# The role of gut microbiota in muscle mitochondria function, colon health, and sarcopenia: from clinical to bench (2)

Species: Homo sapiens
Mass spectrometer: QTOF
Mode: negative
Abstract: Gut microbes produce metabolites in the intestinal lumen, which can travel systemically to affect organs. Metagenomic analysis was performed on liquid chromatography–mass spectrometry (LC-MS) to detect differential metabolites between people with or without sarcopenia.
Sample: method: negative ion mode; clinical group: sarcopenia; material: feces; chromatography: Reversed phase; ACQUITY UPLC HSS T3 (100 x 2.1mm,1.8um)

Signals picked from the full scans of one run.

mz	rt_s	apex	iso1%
201.124	102	5.3e2	-
390.954	102	4.6e2	-
392.951	102	3.7e2	-
181.054	103	8.4e2	-
144.066	103	4.9e2	-
183.878	103	4.9e2	-
393.892	103	4.0e2	-
188.992	103	3.8e2	-
326.110	103	3.3e2	-
69.035	103	1.3e3	-
250.984	103	1.1e3	-
282.918	103	5.6e2	-
204.959	103	4.1e2	-
288.932	103	3.7e2	-
303.988	103	3.2e2	-
315.988	104	8.7e2	-
266.950	104	6.9e2	-
220.931	104	5.7e2	-
229.003	104	5.3e2	-
237.934	104	4.4e2	-
259.894	104	4.0e2	-
161.045	104	3.8e2	-
185.875	104	3.6e2	-
289.881	104	2.9e2	-
231.978	104	1.0e3	-
153.017	104	8.4e2	-
216.012	104	6.6e2	-
187.108	104	6.2e2	-
185.963	104	5.6e2	-
285.059	104	4.6e2	-
141.885	104	3.3e2	-
231.135	104	3.0e2	-
281.913	105	7.7e2	-
261.978	105	5.0e2	-
140.036	105	4.0e2	-
241.920	105	3.3e2	-
222.830	105	7.8e2	-
167.882	105	3.0e2	-
214.880	106	3.1e2	-
198.907	106	2.9e2	-
146.939	106	2.8e2	-
87.010	106	2.5e2	-
124.891	107	3.9e2	-
384.934	108	3.9e2	-
415.027	108	3.8e2	-
151.886	108	3.1e2	-
165.913	108	8.3e2	-
222.030	108	7.9e2	-
249.049	108	7.2e2	-
325.034	108	5.0e2	-
246.075	108	4.6e2	-
167.909	108	3.6e2	-
300.991	108	3.3e2	-
284.020	109	8.6e2	-
103.055	109	7.2e2	-
579.145	109	5.8e2	-
480.028	109	5.4e2	-
322.060	109	4.5e2	-
279.020	109	4.1e2	-
149.918	109	3.5e2	-
315.956	109	3.4e2	-
227.930	109	3.0e2	-
328.009	109	2.9e2	-
254.975	109	7.8e2	-
202.071	109	7.2e2	-
165.020	109	4.0e2	-
201.835	109	3.6e2	-
324.913	109	3.4e2	-
262.039	110	5.4e2	-
166.865	110	3.6e2	-
123.902	110	3.3e2	-
121.923	110	3.2e2	-
267.941	110	3.0e2	-
119.947	111	3.6e2	-
175.062	111	1.1e3	-
215.052	111	4.8e2	-
243.916	112	8.4e2	-
156.996	112	5.1e2	-
392.966	112	5.0e2	-
363.946	112	3.2e2	-
173.082	113	1.3e3	-
389.991	113	6.0e2	-
405.918	113	5.6e2	-
414.035	113	4.9e2	-
304.078	113	1.2e3	-
241.920	113	1.1e3	-
165.030	113	5.5e2	-
259.130	113	5.3e2	-
99.045	113	4.9e2	-
152.036	114	4.6e2	-
97.960	114	4.0e2	-
267.938	114	3.3e2	-
254.949	114	2.8e2	-
240.051	114	3.7e2	-
121.923	114	3.6e2	-
108.046	114	3.5e2	-
227.931	114	2.8e2	-
121.040	116	5.0e2	-
210.124	116	8.7e2	-
289.106	116	6.0e2	-
161.082	116	4.0e2	-
283.039	117	1.4e3	-
396.126	117	1.3e3	-
168.887	117	9.8e2	-
288.156	117	5.1e2	-
119.947	117	3.5e2	-
214.880	117	2.8e2	-
358.976	117	2.7e2	-
176.837	117	1.0e3	-
115.041	118	5.6e2	-
185.875	118	4.5e2	-
210.900	118	4.4e2	-
245.867	118	2.9e2	-
313.129	120	7.3e2	-
198.907	121	3.8e2	-
313.057	121	4.5e2	-
159.066	121	3.2e2	-
138.019	122	4.5e2	-
113.025	122	4.3e2	-
268.953	122	2.6e2	-
293.873	122	4.1e2	-
197.048	122	2.8e2	-
246.135	123	5.4e2	-
291.876	123	3.9e2	-
167.882	123	2.9e2	-
342.968	123	7.1e2	-
380.941	123	5.3e2	-
88.041	123	5.3e2	-
378.943	123	4.7e2	-
344.965	123	4.3e2	-
281.099	123	4.3e2	-
271.014	123	4.3e2	-
254.079	123	3.5e2	-
146.083	124	1.1e3	-
306.991	124	6.8e2	-
161.082	124	4.9e2	-
181.839	125	3.7e2	-
450.029	126	4.4e2	-
663.220	126	3.2e2	-
94.992	126	1.2e3	-
223.847	126	9.1e2	-
177.845	126	8.6e2	-
313.057	126	3.3e2	-
455.985	126	2.5e2	-
203.886	126	6.3e2	-
187.012	127	5.6e2	-
433.134	127	4.7e2	-
375.009	127	3.4e2	-
139.873	127	2.9e2	-
291.988	128	6.5e2	-
554.139	128	5.3e2	-
145.862	128	5.0e2	-
269.066	128	3.8e2	-
254.948	129	3.2e2	-
117.056	129	1.2e3	-
243.917	129	4.7e2	-
241.920	129	3.9e2	-
203.055	129	2.9e2	-
119.947	130	3.6e2	-
215.038	131	1.3e3	-
229.155	131	1.2e3	-
216.088	131	1.2e3	-
469.111	131	7.0e2	-
493.155	131	5.6e2	-
496.130	131	4.6e2	-
222.077	131	4.4e2	-
186.882	131	4.2e2	-
314.128	131	4.2e2	-
245.895	131	5.0e2	-
313.128	132	1.2e3	-
214.880	132	4.5e2	-
189.076	132	6.4e2	-
325.942	133	5.4e2	-
187.061	133	5.4e2	-
99.045	133	3.8e2	-
203.833	134	3.6e2	-
193.816	134	3.4e2	-
185.082	134	8.2e2	-
661.204	135	3.4e2	-
233.102	135	4.2e2	-
162.056	136	1.4e3	-
159.032	136	1.2e3	-
176.037	136	5.2e2	-
366.868	136	4.3e2	-
131.037	136	3.5e2	-
514.893	136	3.0e2	-
363.940	136	2.3e2	-
117.035	136	9.0e2	-
251.030	136	7.9e2	-
132.046	136	4.8e2	-
364.870	136	4.5e2	-
393.893	136	3.0e2	-
166.866	137	3.5e2	-
198.077	137	4.6e2	-
186.856	137	3.4e2	-
545.127	138	5.4e2	-
99.009	138	1.0e3	-
254.067	138	8.8e2	-
227.140	138	4.3e2	-
115.041	138	4.0e2	-
121.923	138	2.6e2	-
124.041	139	5.2e2	-
193.816	139	3.6e2	-
393.893	139	3.2e2	-
139.873	139	2.9e2	-
232.975	140	4.8e2	-
162.807	140	4.6e2	-
453.197	140	4.4e2	-
223.061	140	3.9e2	-
406.135	140	3.6e2	-
141.056	140	4.8e2	-
233.102	140	4.4e2	-
109.030	141	4.5e2	-
253.119	141	4.4e2	-
207.108	141	3.6e2	-
113.989	141	2.9e2	-
216.124	141	8.4e2	-
137.025	141	5.7e2	-
123.045	142	1.4e3	-
337.022	142	1.1e3	-
168.030	142	6.6e2	-
187.098	142	7.4e2	-
323.031	142	4.1e2	-
117.056	143	1.1e3	-
116.051	143	6.7e2	-
97.961	143	3.8e2	-
185.082	143	4.7e2	-
158.061	143	3.7e2	-
257.932	144	6.4e2	-
101.061	144	4.9e2	-
83.051	144	4.6e2	-
229.156	144	4.5e2	-
167.035	144	4.2e2	-
983.989	144	2.7e2	-
255.936	145	8.5e2	-
153.019	145	4.5e2	-
85.066	145	3.9e2	-
115.040	145	3.1e2	-
363.941	145	2.5e2	-
200.030	146	1.3e3	-
187.061	146	3.9e2	-
181.007	146	4.4e2	-
186.856	146	3.0e2	-
232.119	147	5.1e2	-
192.031	147	3.1e2	-
269.067	147	5.1e2	-
254.949	148	2.9e2	-
158.082	148	1.2e3	-
486.120	148	6.6e2	-
513.139	148	6.0e2	-
247.108	148	5.7e2	-
548.111	148	5.5e2	-
646.224	149	7.7e2	-
99.045	149	5.3e2	-
498.146	149	3.6e2	-
181.051	149	1.2e3	-
471.125	149	4.6e2	-
167.909	149	3.8e2	-
135.046	149	2.7e2	-
496.130	149	2.6e2	-
319.158	150	5.1e2	-
624.208	150	4.1e2	-
955.968	150	3.5e2	-
194.956	150	2.7e2	-
622.195	150	7.1e2	-
222.077	150	5.4e2	-
97.961	151	3.3e2	-
267.936	151	7.5e2	-
269.933	151	3.7e2	-
173.082	151	3.4e2	-
493.156	151	2.6e2	-
188.036	152	1.2e3	-
101.061	152	5.9e2	-
172.098	152	3.6e2	-
433.134	152	2.9e2	-
186.882	152	2.7e2	-
190.054	153	6.5e2	-
453.198	153	5.9e2	-
201.027	153	3.3e2	-
139.872	153	2.8e2	-
303.913	153	7.2e2	-
305.910	153	5.5e2	-
225.075	154	4.4e2	-
174.020	154	3.3e2	-
571.184	155	8.1e2	-
324.022	155	6.2e2	-
521.201	155	4.9e2	-
471.125	155	2.5e2	-
189.076	156	6.9e2	-
486.188	156	4.3e2	-
214.880	157	3.7e2	-
227.904	157	3.0e2	-
186.883	157	3.2e2	-
187.861	158	6.8e2	-
119.947	158	4.3e2	-
220.847	158	2.9e2	-
180.831	158	2.8e2	-
716.283	158	4.2e2	-
124.891	158	3.8e2	-
557.225	159	8.2e2	-
181.839	159	4.0e2	-
115.040	159	3.5e2	-
185.875	159	3.3e2	-
322.129	159	3.2e2	-
358.107	159	3.1e2	-
267.940	159	2.6e2	-
457.192	160	4.5e2	-
227.102	160	4.4e2	-
199.108	160	4.3e2	-
267.089	160	3.8e2	-
167.071	161	8.4e2	-
291.087	161	5.6e2	-
97.960	161	3.1e2	-
146.938	161	2.7e2	-
317.928	161	1.1e3	-
319.925	161	8.6e2	-
299.962	161	4.4e2	-
521.201	161	3.9e2	-
458.260	162	3.8e2	-
166.866	162	3.3e2	-
186.881	162	2.8e2	-
145.051	163	6.8e2	-
254.949	163	3.6e2	-
139.873	163	3.4e2	-
293.150	163	3.1e2	-
281.247	164	3.2e2	-
157.863	164	2.7e2	-
219.124	164	2.8e2	-
276.098	165	4.8e2	-
365.134	165	4.5e2	-
196.061	165	9.7e2	-
94.030	165	8.2e2	-
203.093	165	4.1e2	-
316.150	165	4.0e2	-
201.802	166	8.1e2	-
505.206	166	8.0e2	-
243.171	166	3.8e2	-
124.891	166	2.6e2	-
259.816	166	8.4e2	-
259.155	166	6.0e2	-
301.000	167	6.5e2	-
365.935	167	4.9e2	-
95.051	167	1.1e3	-
363.107	167	9.9e2	-
151.040	167	8.7e2	-
345.885	167	7.8e2	-
203.032	167	5.6e2	-
241.108	167	4.9e2	-
263.053	167	4.4e2	-
135.046	167	4.3e2	-
266.027	167	4.2e2	-
368.911	167	3.1e2	-
239.009	168	4.9e2	-
983.991	169	3.1e2	-
145.051	169	8.8e2	-
136.077	169	4.1e2	-
101.061	169	3.8e2	-
121.029	170	6.8e2	-
165.020	170	4.6e2	-
217.850	170	3.3e2	-
130.943	170	2.8e2	-
103.921	170	9.2e2	-
223.062	170	5.8e2	-
363.943	170	3.4e2	-
342.886	171	6.1e2	-
123.033	171	5.3e2	-
344.883	171	5.5e2	-
571.184	172	1.2e3	33
197.903	172	5.5e2	-
198.907	172	5.3e2	-
255.936	172	3.9e2	-
254.949	172	3.5e2	-
358.197	172	3.0e2	-
243.917	172	3.0e2	-
209.949	173	7.5e2	-
124.891	173	3.1e2	-
274.166	174	1.3e3	-
192.958	174	7.7e2	-
186.882	174	2.6e2	-
243.898	175	7.5e2	-
203.832	175	3.9e2	-
222.952	175	6.9e2	-
195.933	175	5.5e2	-
185.875	175	3.7e2	-
220.847	175	3.4e2	-
189.858	176	5.2e2	-
193.816	176	4.4e2	-
139.873	176	2.7e2	-
215.084	176	6.0e2	-
184.883	176	4.9e2	-
289.165	177	4.8e2	-
181.839	177	3.9e2	-
166.865	177	3.8e2	-
393.892	177	3.6e2	-
214.880	177	3.0e2	-
206.046	177	8.4e2	-
279.859	178	1.0e3	-
181.015	178	6.5e2	-
281.856	178	8.9e2	-
241.107	178	5.0e2	-
